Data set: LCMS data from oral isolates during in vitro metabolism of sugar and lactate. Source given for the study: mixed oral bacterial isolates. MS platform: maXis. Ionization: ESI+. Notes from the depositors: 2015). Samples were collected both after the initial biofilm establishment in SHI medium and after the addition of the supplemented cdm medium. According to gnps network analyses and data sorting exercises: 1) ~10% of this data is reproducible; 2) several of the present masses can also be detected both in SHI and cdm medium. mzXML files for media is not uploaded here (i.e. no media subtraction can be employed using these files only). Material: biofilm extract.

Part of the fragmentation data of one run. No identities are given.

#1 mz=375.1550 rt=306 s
{134.0574, 7},
{136.0692, 7},
{148.0734, 16},
{150.1819, 7},
{152.0698, 96},
{153.0728, 7},
{166.0867, 13},
{174.1259, 7},
{194.0810, 100},
{195.0813, 23},
{201.0418, 7},
{211.9448, 7},
{227.1139, 14},
{228.1186, 8},
{261.0692, 9},
{301.9479, 7},
{359.2063, 8},
{375.1559, 41}

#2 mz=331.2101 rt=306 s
{155.0543, 15},
{166.0514, 15},
{167.1100, 17},
{169.0584, 15},
{205.1212, 19},
{215.0149, 18},
{227.1356, 23},
{236.9740, 20},
{259.0431, 16},
{264.0359, 19},
{265.2592, 15},
{281.0871, 16},
{282.1580, 15},
{295.0513, 19},
{314.3532, 16},
{314.8716, 16},
{329.2017, 15},
{331.2097, 100}

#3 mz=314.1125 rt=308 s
{116.0511, 42},
{124.0858, 46},
{133.0982, 46},
{136.0779, 57},
{142.0076, 100},
{154.0632, 43},
{157.0763, 43},
{163.1479, 69},
{185.0713, 83},
{186.0307, 73},
{189.9716, 66},
{204.0423, 75},
{209.1180, 43},
{212.9966, 41},
{230.8870, 42},
{270.0750, 45},
{299.0979, 53},
{312.1331, 47}

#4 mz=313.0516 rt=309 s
{122.0701, 9},
{124.0865, 20},
{126.0119, 15},
{142.0045, 52},
{144.0035, 19},
{144.0266, 10},
{156.0728, 11},
{176.9678, 9},
{185.0782, 9},
{186.0327, 12},
{189.9693, 11},
{204.0432, 24},
{205.0443, 12},
{211.0977, 22},
{245.1063, 10},
{246.1157, 10},
{311.0818, 21},
{313.0525, 100}

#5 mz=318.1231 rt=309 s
{110.0559, 13},
{125.9829, 14},
{143.9993, 21},
{144.0800, 16},
{157.0684, 17},
{171.0967, 15},
{188.1020, 16},
{199.7612, 15},
{203.1414, 13},
{204.0435, 14},
{228.1072, 14},
{253.0184, 14},
{253.1354, 14},
{266.0034, 13},
{273.1237, 17},
{285.1678, 15},
{298.0947, 14},
{318.1242, 100}

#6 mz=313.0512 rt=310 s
{107.0596, 11},
{122.0693, 12},
{124.0864, 28},
{127.0136, 11},
{142.0048, 40},
{143.0109, 10},
{144.0002, 28},
{173.0570, 9},
{185.0653, 10},
{186.0330, 22},
{204.0426, 55},
{204.0859, 9},
{211.0991, 15},
{212.1017, 10},
{296.1037, 13},
{297.2723, 10},
{311.1722, 9},
{313.0515, 100}

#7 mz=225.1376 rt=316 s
{109.0612, 17},
{111.1220, 17},
{132.9583, 11},
{139.1444, 13},
{141.9560, 15},
{142.0650, 18},
{150.0235, 12},
{150.0478, 13},
{175.0424, 12},
{182.0830, 86},
{183.0883, 16},
{195.0271, 12},
{207.0760, 14},
{208.0641, 14},
{210.1108, 16},
{217.9337, 17},
{223.1443, 11},
{225.1373, 100}

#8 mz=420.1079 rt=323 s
{120.0825, 17},
{136.0592, 13},
{141.0951, 13},
{167.0594, 15},
{195.0186, 13},
{206.0695, 18},
{212.1674, 13},
{226.0699, 12},
{257.1074, 14},
{265.1024, 18},
{266.0388, 14},
{306.1140, 12},
{334.1353, 15},
{359.2082, 12},
{371.2090, 21},
{378.1121, 12},
{380.1133, 13},
{420.1082, 100}

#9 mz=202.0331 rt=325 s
{108.0467, 9},
{129.0608, 10},
{135.1220, 9},
{140.0209, 11},
{143.0348, 9},
{144.0482, 9},
{156.0093, 15},
{159.0574, 9},
{161.0506, 23},
{161.0776, 9},
{162.0056, 9},
{162.9171, 9},
{170.0511, 48},
{184.0239, 12},
{185.0189, 10},
{193.0258, 34},
{197.8443, 9},
{202.0333, 100}

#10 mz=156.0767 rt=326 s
{92.0504, 9},
{99.0586, 13},
{113.0629, 14},
{140.0490, 9},
{141.0483, 10},
{154.0617, 13},
{156.0757, 100}

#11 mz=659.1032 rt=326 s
{195.9810, 7},
{311.0833, 8},
{312.0788, 7},
{313.0905, 6},
{333.0633, 15},
{349.0359, 100},
{350.0364, 14},
{351.0381, 18},
{367.0321, 6},
{372.0379, 7},
{385.0472, 24},
{386.0582, 14},
{389.0380, 6},
{464.1105, 6},
{524.1190, 7},
{584.0502, 6},
{643.1240, 9},
{659.0980, 14}

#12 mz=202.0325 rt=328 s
{140.0090, 10},
{143.0308, 13},
{152.0382, 11},
{155.0273, 13},
{161.0457, 21},
{164.1628, 11},
{170.0138, 11},
{170.0509, 61},
{172.0781, 11},
{175.0112, 12},
{178.9943, 11},
{191.1216, 11},
{193.0241, 17},
{193.1083, 11},
{194.0221, 15},
{194.0459, 17},
{200.0961, 13},
{202.0347, 100}

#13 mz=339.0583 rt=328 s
{108.0431, 25},
{154.0600, 11},
{156.0099, 49},
{156.0765, 35},
{157.0828, 17},
{195.9678, 12},
{212.0158, 11},
{218.0251, 13},
{230.0448, 25},
{234.0383, 9},
{238.1049, 9},
{245.1034, 21},
{248.0533, 10},
{260.9988, 8},
{311.0794, 79},
{330.0555, 100},
{331.0514, 14},
{339.0620, 63}

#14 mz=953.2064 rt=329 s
{156.0810, 14},
{199.1804, 11},
{311.0769, 35},
{312.0918, 13},
{331.1172, 11},
{333.0621, 57},
{334.0640, 16},
{478.2074, 10},
{568.0853, 12},
{640.3246, 11},
{643.1247, 80},
{644.1241, 23},
{645.1223, 24},
{647.1054, 14},
{659.1064, 10},
{661.1325, 100},
{662.1476, 21},
{663.1342, 33}

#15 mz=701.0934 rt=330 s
{156.0114, 13},
{156.0743, 12},
{311.0785, 28},
{314.0715, 7},
{316.1394, 7},
{333.0626, 41},
{355.0451, 100},
{356.0439, 13},
{369.0833, 9},
{384.8144, 12},
{385.0503, 17},
{387.0443, 8},
{392.2224, 7},
{393.0121, 8},
{398.1797, 8},
{659.1024, 10},
{665.1234, 8},
{683.0880, 13}

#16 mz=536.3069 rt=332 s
{98.0598, 11},
{176.0909, 12},
{185.0742, 12},
{195.1124, 12},
{225.1415, 12},
{229.1523, 47},
{255.1542, 11},
{298.1771, 16},
{308.1588, 21},
{311.0751, 12},
{326.2046, 100},
{327.2108, 41},
{333.0664, 20},
{385.0532, 19},
{416.1450, 11},
{423.2394, 12},
{440.0943, 12},
{522.2672, 12}

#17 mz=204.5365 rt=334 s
{108.0416, 34},
{113.9924, 15},
{118.9524, 13},
{131.0587, 16},
{132.0538, 13},
{143.0405, 13},
{152.0365, 27},
{156.0081, 23},
{159.0827, 15},
{161.0460, 34},
{170.0511, 100},
{179.0551, 12},
{180.0166, 12},
{185.0768, 12},
{193.0286, 34},
{195.1298, 12},
{202.0323, 67},
{203.0280, 11}

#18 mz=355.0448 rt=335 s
{108.0450, 13},
{110.0391, 14},
{113.0562, 13},
{134.0587, 30},
{135.0631, 14},
{154.0597, 13},
{155.0657, 20},
{156.0743, 16},
{157.0532, 12},
{159.0551, 14},
{162.0728, 13},
{201.0556, 15},
{233.9203, 14},
{263.1318, 12},
{321.0639, 13},
{353.0925, 100},
{353.1524, 21},
{355.0449, 38}

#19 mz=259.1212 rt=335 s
{100.9968, 13},
{103.0590, 15},
{120.0629, 12},
{125.0674, 11},
{130.0675, 10},
{149.0098, 11},
{150.0672, 12},
{154.0625, 19},
{166.0706, 12},
{181.0751, 28},
{188.0991, 14},
{196.0778, 16},
{207.0530, 10},
{226.1536, 10},
{241.0027, 10},
{254.2466, 10},
{257.2158, 10},
{259.1209, 100}

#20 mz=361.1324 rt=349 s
{124.0857, 16},
{132.0825, 20},
{132.9284, 17},
{133.0889, 16},
{140.0109, 16},
{156.0706, 19},
{157.0855, 22},
{160.0744, 30},
{174.0908, 25},
{190.0833, 23},
{191.0574, 17},
{197.0840, 16},
{206.0815, 16},
{238.0522, 78},
{275.0732, 16},
{279.0107, 15},
{359.1600, 23},
{361.1313, 100}

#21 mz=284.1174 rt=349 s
{53.9939, 11},
{120.0433, 12},
{131.0055, 10},
{131.9720, 10},
{136.0939, 12},
{156.0036, 9},
{169.9459, 11},
{182.0896, 12},
{185.0713, 10},
{200.0674, 11},
{205.1067, 12},
{212.0813, 11},
{223.1353, 10},
{225.9682, 9},
{229.0507, 12},
{257.2444, 11},
{282.1709, 10},
{284.1162, 100}

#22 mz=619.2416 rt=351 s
{121.1043, 35},
{168.0028, 36},
{171.0415, 35},
{191.9632, 37},
{243.9362, 36},
{247.9341, 38},
{349.9661, 37},
{351.9572, 54},
{357.1068, 39},
{393.9690, 100},
{413.9763, 39},
{441.1874, 35},
{455.9953, 63},
{475.9837, 74},
{477.9872, 88},
{504.1938, 45},
{540.0123, 91},
{558.0200, 48}

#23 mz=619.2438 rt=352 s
{188.9864, 31},
{191.9577, 27},
{309.9557, 40},
{331.9512, 41},
{349.9573, 33},
{352.9476, 40},
{357.1146, 48},
{393.9680, 71},
{395.9794, 29},
{413.9728, 42},
{453.2274, 29},
{477.9909, 61},
{504.1763, 51},
{505.2129, 31},
{540.0078, 100},
{585.2601, 27},
{604.3279, 28},
{619.2361, 35}

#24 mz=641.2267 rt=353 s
{183.1078, 33},
{187.0047, 37},
{210.0415, 38},
{282.0441, 31},
{308.8330, 37},
{333.0577, 100},
{338.9163, 36},
{343.1675, 34},
{443.1014, 45},
{454.0824, 42},
{462.2224, 41},
{558.8913, 35},
{561.1588, 37},
{638.1214, 34},
{638.2524, 33},
{638.3826, 42},
{638.8397, 36},
{641.2189, 40}

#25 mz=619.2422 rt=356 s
{116.0723, 30},
{289.9428, 28},
{293.1283, 25},
{329.1303, 29},
{342.1814, 25},
{357.1126, 100},
{393.9648, 27},
{455.9821, 30},
{475.9918, 33},
{476.1771, 45},
{477.9857, 45},
{504.1769, 72},
{505.1786, 53},
{506.1783, 35},
{540.0035, 41},
{558.0082, 34},
{559.0183, 39},
{616.1686, 30}

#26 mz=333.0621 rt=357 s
{106.0533, 11},
{117.0564, 11},
{151.0944, 15},
{153.1048, 12},
{168.0286, 14},
{198.9865, 12},
{213.1561, 12},
{233.0608, 14},
{233.9965, 11},
{241.0738, 11},
{247.1084, 11},
{259.9556, 12},
{265.2484, 11},
{303.1442, 12},
{313.2041, 16},
{315.1148, 12},
{331.1118, 14},
{333.0600, 100}

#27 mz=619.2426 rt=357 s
{217.1451, 21},
{232.0595, 21},
{303.0818, 16},
{331.1154, 17},
{331.9489, 27},
{347.9867, 17},
{357.1130, 100},
{358.1136, 27},
{393.9818, 25},
{413.9643, 20},
{431.9994, 16},
{475.9976, 30},
{477.9927, 32},
{498.1155, 16},
{504.1753, 37},
{540.0015, 46},
{558.0168, 21},
{619.2465, 21}

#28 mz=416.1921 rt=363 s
{107.9658, 7},
{116.0723, 10},
{117.0758, 8},
{134.0855, 8},
{135.0654, 21},
{136.0709, 8},
{137.0815, 8},
{146.0346, 10},
{149.0220, 10},
{205.0711, 20},
{206.0561, 15},
{231.1241, 29},
{250.0453, 9},
{252.9471, 8},
{259.1135, 10},
{273.1335, 38},
{301.1253, 14},
{416.1927, 100}

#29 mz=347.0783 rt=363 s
{116.0499, 8},
{116.9855, 10},
{131.0034, 9},
{140.9960, 9},
{145.0995, 16},
{168.0827, 9},
{175.0609, 11},
{181.0103, 10},
{227.9481, 9},
{234.1577, 10},
{249.0905, 9},
{254.0218, 9},
{255.1033, 9},
{266.0066, 11},
{319.0583, 10},
{329.1577, 10},
{332.2197, 10},
{347.0761, 100}

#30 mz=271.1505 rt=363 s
{110.9943, 17},
{113.0985, 14},
{115.9685, 13},
{118.9633, 13},
{130.9988, 16},
{133.9757, 13},
{135.0247, 12},
{135.0571, 13},
{142.0721, 15},
{159.1154, 12},
{194.1231, 13},
{218.9298, 17},
{234.0817, 15},
{235.1291, 13},
{249.9604, 12},
{250.9420, 13},
{261.1108, 14},
{271.1518, 100}

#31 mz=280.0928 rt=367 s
{108.0454, 53},
{124.0890, 100},
{125.0830, 44},
{169.0246, 32},
{186.0256, 69},
{201.1176, 33},
{204.0403, 87},
{209.1896, 31},
{213.1111, 47},
{220.1167, 41},
{220.8812, 31},
{240.1055, 38},
{245.1154, 31},
{261.1074, 34},
{261.2776, 31},
{263.0030, 32},
{263.2479, 48},
{280.0936, 52}

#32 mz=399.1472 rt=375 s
{123.0835, 31},
{143.0715, 15},
{154.0632, 13},
{160.0421, 16},
{169.0858, 18},
{170.0944, 24},
{181.0746, 14},
{184.9607, 15},
{197.0817, 22},
{198.1322, 21},
{212.1082, 23},
{223.2069, 14},
{229.0721, 14},
{244.0939, 18},
{310.0958, 17},
{323.9525, 13},
{397.1645, 18},
{399.1483, 100}

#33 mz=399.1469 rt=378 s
{113.0436, 11},
{123.0805, 11},
{167.0637, 10},
{169.0882, 20},
{170.0909, 16},
{170.9662, 10},
{181.0746, 11},
{182.0791, 12},
{186.0356, 11},
{212.1056, 12},
{229.0696, 14},
{230.0721, 11},
{284.9431, 10},
{356.1785, 10},
{357.1364, 10},
{369.1823, 16},
{374.0761, 11},
{399.1461, 100}

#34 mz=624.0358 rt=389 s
{291.9329, 8},
{307.1129, 7},
{309.9588, 5},
{329.9609, 7},
{331.9526, 5},
{351.9603, 7},
{373.9601, 7},
{395.9621, 6},
{413.9719, 5},
{415.9744, 9},
{420.1983, 8},
{475.9896, 5},
{477.9880, 11},
{539.8345, 6},
{540.0018, 12},
{544.6535, 5},
{558.0218, 5},
{622.0259, 100}

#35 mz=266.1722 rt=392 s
{76.9332, 13},
{117.0478, 18},
{145.0662, 21},
{146.0663, 11},
{163.1096, 9},
{177.0073, 19},
{197.0785, 10},
{197.1343, 13},
{199.9241, 11},
{205.0359, 11},
{206.9587, 15},
{239.1423, 11},
{247.0052, 13},
{247.1739, 11},
{251.2442, 12},
{263.9742, 10},
{264.0794, 11},
{266.1729, 100}

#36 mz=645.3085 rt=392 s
{99.0900, 31},
{221.0999, 34},
{224.9356, 37},
{308.1103, 35},
{326.0990, 34},
{347.1749, 37},
{414.1761, 32},
{417.2078, 38},
{479.2023, 35},
{518.2493, 31},
{527.2607, 30},
{535.0281, 34},
{573.2720, 41},
{574.2841, 32},
{575.3326, 31},
{585.5869, 31},
{617.1552, 45},
{645.3095, 100}

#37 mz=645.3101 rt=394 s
{200.0814, 82},
{217.1389, 90},
{220.1195, 86},
{221.9282, 73},
{236.1694, 79},
{243.1212, 77},
{248.9553, 89},
{285.9367, 87},
{296.9936, 85},
{297.1203, 73},
{355.0080, 92},
{417.0573, 89},
{455.0146, 99},
{505.5430, 100},
{581.0013, 87},
{617.1439, 89},
{621.1398, 79},
{621.2058, 90}

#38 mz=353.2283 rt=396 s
{153.0899, 12},
{171.0674, 11},
{177.0893, 13},
{178.0748, 10},
{206.0473, 11},
{214.0596, 13},
{224.9087, 9},
{230.1411, 11},
{233.1001, 11},
{252.2030, 10},
{279.8981, 9},
{289.2846, 12},
{297.2644, 10},
{309.1367, 11},
{317.1257, 11},
{317.9157, 9},
{333.1476, 12},
{353.2280, 100}

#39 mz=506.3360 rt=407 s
{121.0256, 45},
{130.0632, 49},
{170.8207, 58},
{178.0530, 61},
{240.0719, 53},
{277.1481, 48},
{310.1179, 93},
{313.1138, 64},
{317.9551, 45},
{329.2301, 48},
{355.1885, 50},
{378.9675, 43},
{446.1690, 80},
{463.2094, 59},
{468.2174, 48},
{499.3590, 53},
{503.0307, 52},
{506.3402, 100}

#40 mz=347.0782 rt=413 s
{150.0187, 11},
{163.0362, 11},
{196.1504, 11},
{225.1505, 9},
{227.0666, 10},
{231.0803, 10},
{237.0230, 14},
{243.1402, 12},
{244.0400, 13},
{249.1377, 10},
{273.0989, 11},
{286.9971, 10},
{303.1166, 12},
{305.0927, 9},
{332.2560, 11},
{345.1814, 14},
{345.2113, 16},
{347.0790, 100}

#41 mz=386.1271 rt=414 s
{107.0486, 16},
{108.0422, 15},
{136.0640, 14},
{153.0852, 14},
{175.9169, 14},
{226.1516, 16},
{227.2066, 13},
{229.1077, 57},
{230.1163, 19},
{231.1236, 27},
{238.9796, 14},
{249.1251, 18},
{289.1802, 14},
{295.9330, 12},
{328.6747, 15},
{349.2192, 14},
{365.1939, 17},
{386.1267, 100}

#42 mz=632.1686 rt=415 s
{226.9707, 10},
{244.1144, 12},
{260.1127, 10},
{286.1018, 10},
{347.0751, 11},
{449.1147, 11},
{530.1425, 11},
{550.1984, 11},
{573.1526, 35},
{573.2416, 10},
{574.1621, 15},
{575.1422, 14},
{603.1758, 14},
{604.2009, 14},
{617.1355, 11},
{630.1655, 11},
{630.2748, 11},
{632.1754, 100}

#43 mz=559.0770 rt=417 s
{92.0512, 11},
{108.0450, 22},
{109.0488, 8},
{147.1159, 10},
{156.0104, 100},
{158.0069, 9},
{210.1109, 12},
{236.0781, 10},
{263.1030, 9},
{272.1568, 18},
{292.9821, 9},
{294.0277, 12},
{311.0101, 9},
{370.8839, 12},
{385.0206, 10},
{389.9365, 9},
{495.0545, 10},
{553.1635, 9}

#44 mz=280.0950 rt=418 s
{92.0368, 45},
{108.0112, 43},
{108.0422, 100},
{124.0852, 81},
{125.0875, 39},
{149.0123, 50},
{156.0144, 79},
{186.0346, 41},
{187.0266, 40},
{188.9670, 42},
{204.0441, 67},
{205.0528, 47},
{213.1166, 80},
{223.1682, 47},
{236.0546, 43},
{241.1246, 57},
{254.0123, 38},
{280.0933, 40}

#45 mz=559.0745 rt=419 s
{96.0406, 12},
{108.0450, 70},
{126.0610, 14},
{156.0110, 100},
{157.0060, 14},
{215.1548, 15},
{217.0982, 14},
{251.1782, 14},
{255.9837, 16},
{257.0662, 14},
{259.1230, 14},
{348.1537, 15},
{380.1097, 14},
{392.1488, 14},
{425.0817, 14},
{484.1852, 13},
{490.8878, 15},
{557.2208, 14}

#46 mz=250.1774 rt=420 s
{97.9909, 11},
{131.0876, 12},
{134.0908, 11},
{140.1476, 17},
{149.0803, 12},
{156.0162, 11},
{188.9591, 11},
{194.9716, 11},
{198.0230, 12},
{206.1303, 13},
{209.0288, 13},
{209.1524, 11},
{212.0141, 11},
{233.1216, 12},
{235.0743, 12},
{238.1628, 13},
{243.1371, 13},
{250.1758, 100}

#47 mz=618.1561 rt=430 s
{228.9728, 27},
{331.9614, 30},
{331.9987, 24},
{352.9327, 24},
{359.0746, 30},
{411.9784, 24},
{414.0012, 30},
{477.9827, 42},
{526.5419, 27},
{540.0010, 57},
{544.5151, 24},
{557.1628, 44},
{558.0165, 31},
{559.1352, 46},
{560.1401, 47},
{602.0236, 26},
{616.1691, 66},
{618.1550, 100}

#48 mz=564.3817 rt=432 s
{162.0528, 20},
{170.0084, 19},
{184.0750, 21},
{233.0701, 18},
{250.1711, 17},
{284.9868, 17},
{316.1640, 17},
{317.1368, 22},
{319.3285, 19},
{327.0837, 19},
{331.9590, 21},
{384.9233, 19},
{391.3031, 18},
{423.1087, 18},
{441.5094, 20},
{503.1422, 18},
{505.2938, 23},
{564.3825, 100}

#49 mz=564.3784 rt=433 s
{135.0040, 11},
{250.1711, 11},
{251.1232, 12},
{251.1783, 11},
{286.0649, 11},
{340.1401, 11},
{356.1969, 12},
{382.1939, 12},
{383.0650, 15},
{383.3802, 13},
{397.2000, 14},
{416.8590, 11},
{418.0247, 14},
{418.7038, 11},
{464.9751, 11},
{482.0355, 12},
{500.0295, 13},
{564.3779, 100}

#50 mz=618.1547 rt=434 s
{181.0932, 9},
{239.0655, 8},
{278.8881, 9},
{305.9855, 8},
{312.0907, 9},
{417.0943, 8},
{447.8853, 9},
{511.8566, 9},
{530.1606, 9},
{538.8102, 11},
{540.0023, 10},
{557.1627, 32},
{559.1390, 50},
{559.2676, 15},
{560.1411, 64},
{615.3687, 9},
{616.1690, 41},
{618.1536, 100}

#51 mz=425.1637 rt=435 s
{124.0882, 24},
{133.0316, 10},
{161.1278, 11},
{168.0767, 11},
{195.1029, 48},
{196.1105, 15},
{204.0439, 33},
{212.0835, 10},
{223.0965, 16},
{224.1075, 49},
{238.1214, 17},
{254.1180, 18},
{256.0917, 13},
{269.0467, 11},
{270.1106, 22},
{290.0494, 10},
{423.2529, 12},
{425.1618, 100}

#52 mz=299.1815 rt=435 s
{95.0806, 10},
{107.0547, 12},
{123.1187, 10},
{138.1449, 10},
{151.1530, 13},
{155.1012, 10},
{161.0521, 10},
{170.9557, 11},
{178.1651, 12},
{196.0278, 13},
{233.1124, 12},
{237.1881, 11},
{258.0168, 12},
{279.1537, 12},
{282.2780, 10},
{283.1671, 11},
{284.1743, 10},
{299.1832, 100}

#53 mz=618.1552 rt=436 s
{393.9730, 8},
{434.2086, 7},
{460.9498, 7},
{471.1164, 6},
{477.9864, 13},
{483.0178, 7},
{501.1301, 9},
{540.0103, 12},
{540.0201, 8},
{557.1540, 14},
{558.0114, 11},
{558.1577, 7},
{558.9761, 7},
{559.1409, 54},
{560.1420, 19},
{561.1361, 7},
{616.1711, 22},
{618.1558, 100}

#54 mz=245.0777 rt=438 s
{105.0667, 6},
{117.0672, 7},
{121.0890, 9},
{123.1187, 8},
{133.0638, 7},
{142.9431, 7},
{148.0889, 7},
{154.0878, 10},
{165.1088, 6},
{172.0361, 7},
{189.1039, 7},
{222.0914, 11},
{223.1087, 9},
{229.1382, 8},
{229.2616, 8},
{233.1245, 6},
{243.0533, 7},
{245.0770, 100}

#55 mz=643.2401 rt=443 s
{143.0856, 44},
{252.1082, 39},
{269.1267, 62},
{271.1047, 44},
{272.1123, 47},
{287.1364, 100},
{332.1348, 55},
{371.1591, 41},
{446.2204, 51},
{459.1799, 38},
{467.9714, 37},
{486.1682, 39},
{498.8207, 40},
{513.1433, 47},
{543.1561, 37},
{551.2522, 38},
{641.2133, 69},
{643.2400, 89}

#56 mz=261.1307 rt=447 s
{149.0099, 11},
{151.0089, 27},
{155.1062, 11},
{166.9779, 12},
{169.0208, 15},
{170.9636, 8},
{174.9847, 11},
{198.0399, 16},
{201.0925, 16},
{209.0432, 18},
{211.9274, 9},
{233.0731, 11},
{238.9858, 11},
{245.0005, 19},
{245.0752, 19},
{259.1102, 12},
{259.1326, 10},
{261.1285, 100}

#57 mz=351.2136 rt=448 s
{117.0585, 8},
{170.0367, 12},
{171.0258, 8},
{181.0771, 7},
{193.0885, 7},
{229.1170, 8},
{235.1656, 10},
{241.1942, 13},
{243.0656, 8},
{263.1642, 8},
{265.1202, 7},
{271.1219, 9},
{315.1182, 8},
{317.1117, 10},
{334.1718, 8},
{339.0079, 7},
{349.1777, 15},
{351.2142, 100}

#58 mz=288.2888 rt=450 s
{106.0838, 15},
{130.0652, 15},
{131.0829, 15},
{133.0499, 13},
{145.0469, 13},
{173.1092, 14},
{175.0370, 15},
{193.1574, 14},
{196.9890, 14},
{203.1015, 14},
{212.0023, 23},
{220.9284, 12},
{233.1273, 13},
{235.2050, 13},
{254.0848, 13},
{257.0970, 16},
{275.9244, 15},
{288.2868, 100}

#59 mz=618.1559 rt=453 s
{130.9989, 25},
{183.1725, 23},
{209.1697, 21},
{233.0215, 26},
{267.9101, 22},
{373.2153, 23},
{412.0027, 21},
{413.2061, 22},
{415.9658, 36},
{475.9955, 22},
{477.9944, 22},
{558.1750, 27},
{559.1370, 49},
{559.1927, 30},
{560.1380, 28},
{615.1786, 21},
{616.1774, 100},
{618.1542, 74}

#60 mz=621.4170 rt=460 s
{178.9326, 28},
{229.1169, 30},
{245.9305, 30},
{290.9314, 30},
{331.9543, 77},
{351.9680, 30},
{391.9908, 30},
{411.9557, 42},
{455.9852, 33},
{469.2077, 31},
{475.9895, 53},
{477.9802, 51},
{540.0016, 100},
{558.0275, 35},
{618.1582, 41},
{619.0969, 34},
{619.1573, 65},
{621.4165, 82}
